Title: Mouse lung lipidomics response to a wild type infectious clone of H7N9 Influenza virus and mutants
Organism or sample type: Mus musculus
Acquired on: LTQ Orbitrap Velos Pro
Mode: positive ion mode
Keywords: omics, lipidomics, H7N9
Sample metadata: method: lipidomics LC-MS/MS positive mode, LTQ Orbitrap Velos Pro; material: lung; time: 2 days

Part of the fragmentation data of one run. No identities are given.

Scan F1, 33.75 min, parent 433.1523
          Ion m/z    norm. int. (%)
         377.1203               100
         433.1460                33
         320.9925                29
         279.0796                22
         244.9580                11
         223.0197                 8
         215.1060                 8
         322.9026                 3
         335.1636                 3
         159.0627                 2
         187.1382                 1
         415.3701                 1
         227.0313                 1
         147.0933                 1
         193.0273                 1
         271.1803                 1

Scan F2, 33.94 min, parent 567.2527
          Ion m/z    norm. int. (%)
         567.2524               100
         511.1901                87
         455.1281                22
         280.1172                21
         510.1889                19
         279.1139                16
         273.2112                16
         272.2085                15
         281.1204                15
         454.1262                14
         271.2059                13
         223.0506                13
         337.1825                12
         224.0531                11
         216.1458                11
         336.1808                11
         215.1428                10
         225.0567                 7
         217.1479                 6
         335.1762                 6
         379.0979                 6
         378.0941                 5

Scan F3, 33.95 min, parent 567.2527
          Ion m/z    norm. int. (%)
         511.1923               100
         510.1788                26
         522.1026                24
         337.1265                 8
         336.1422                 7
         455.0929                 6
         272.2224                 5
         273.1317                 5
         521.3420                 4
         335.1252                 4
         271.1228                 3
         281.0026                 3
         280.1439                 3
         454.1049                 3
         549.4436                 2
         509.2138                 2
         216.1519                 2
         512.1481                 2
         241.2050                 2
         243.1289                 2
         279.1127                 2
         215.1649                 1

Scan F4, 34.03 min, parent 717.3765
          Ion m/z    norm. int. (%)
         619.6350               100
         699.5524                92
         659.5089                45
         700.5656                38
         654.4838                35
         576.5372                27
         657.5013                25
         585.3722                18
         184.0778                16
         621.5367                14
         517.0836                14
         610.3655                14
         606.3800                13
         485.5214                12
         674.2563                12
         433.3262                11
         671.4464                10
         596.3172                10
         709.1942                10
         574.4901                10
         531.5076                 9
         430.1852                 9

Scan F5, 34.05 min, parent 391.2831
          Ion m/z    norm. int. (%)
         279.1125               100
         148.9739                97
         113.0948                35
         261.0505                20
         167.0120                18
         373.3009                 6
         279.8843                 3
         346.2867                 2
         260.0133                 2
         374.3296                 1
         331.2731                 1
         233.1873                 1
         335.2163                 1

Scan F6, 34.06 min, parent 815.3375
          Ion m/z    norm. int. (%)
         195.0356               100
         184.0729                93
         116.9678                39
         185.0758                 5
         630.5480                 5
         207.9978                 4
         509.1653                 2
         195.0004                 2
         304.0113                 1
         247.2927                 1
         671.9871                 1
         106.0667                 1
         152.9872                 1
         247.8168                 1
         283.3383                 1
         337.1234                 1
         177.7921                 1
         334.3697                 1
         150.9305                 1
         114.0390                 1

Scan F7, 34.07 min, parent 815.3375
          Ion m/z    norm. int. (%)
         194.9550               100
         630.5868                91
         629.5900                49
         183.9908                18
         796.6841                12
         594.4442                11
         797.6470                 7
         727.5020                 6
         628.6466                 4
         716.6456                 4
         778.6080                 3
         607.6547                 3
         779.5367                 2
         595.4126                 2
         717.7451                 2
         208.0044                 2
         496.3826                 2
         608.5558                 2
         770.3901                 2
         756.7675                 1
         627.5974                 1
         631.3938                 1

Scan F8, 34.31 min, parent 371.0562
          Ion m/z    norm. int. (%)
         195.0358               100
         116.9680                14
         329.0073                11
         310.9968                10
         268.9496                 8
         371.0543                 6
         353.0435                 4
         355.0697                 3
         285.0092                 3
         159.0148                 3
         192.8974                 2
         118.9835                 2
         252.9545                 2
         295.0015                 2
         161.0304                 2

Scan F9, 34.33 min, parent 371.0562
          Ion m/z    norm. int. (%)
         355.0604               100
         328.9964                59
         259.1418                34
         194.9882                15
         353.1023                13
         241.0751                11
         128.9646                10
         147.0716                 8
         294.9987                 5
         354.3275                 5
         311.0092                 5
         355.7490                 2
         325.3304                 2
         326.1808                 2
         111.0271                 2
         253.0842                 1
         286.9875                 1
         237.1385                 1
         203.1324                 1
         335.2651                 1
         330.1164                 1

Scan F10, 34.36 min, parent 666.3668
          Ion m/z    norm. int. (%)
         621.3089               100
         509.1838                40
         565.2468                12
         335.1762                10
         279.1140                 9
         453.1219                 9
         271.2052                 7
         433.1531                 7
         223.0515                 4
         215.1426                 4
         243.1739                 1
         213.1634                 1
         241.1951                 1
         159.0801                 1

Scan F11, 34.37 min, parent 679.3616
          Ion m/z    norm. int. (%)
         661.5054               100
         662.5773                53
         184.1076                31
         621.5090                30
         633.7064                26
         494.5994                19
         643.6273                16
         660.5950                16
         343.3933                13
         634.4500                12
         477.5263                12
         615.5904                12
         580.5414                11
         605.5103                11
         619.4932                10
         253.0690                10
         509.4603                 9
         535.5363                 9
         483.4115                 9
         610.2182                 9
         562.6732                 8
         594.5952                 8

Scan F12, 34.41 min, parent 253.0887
          Ion m/z    norm. int. (%)
         235.1685               100
         210.9865                86
         194.9842                55
         217.1619                19
         193.0087                19
         207.1352                17
         197.0741                 8
         169.0650                 5
         137.0865                 5
         151.0392                 4
         113.1034                 4
         165.1029                 4
         155.0639                 4
         133.0810                 4
         143.0790                 4
         183.1967                 3
         109.1400                 3
         177.0968                 3
         139.0116                 3
         209.1424                 3
         123.0610                 3
         194.1995                 3
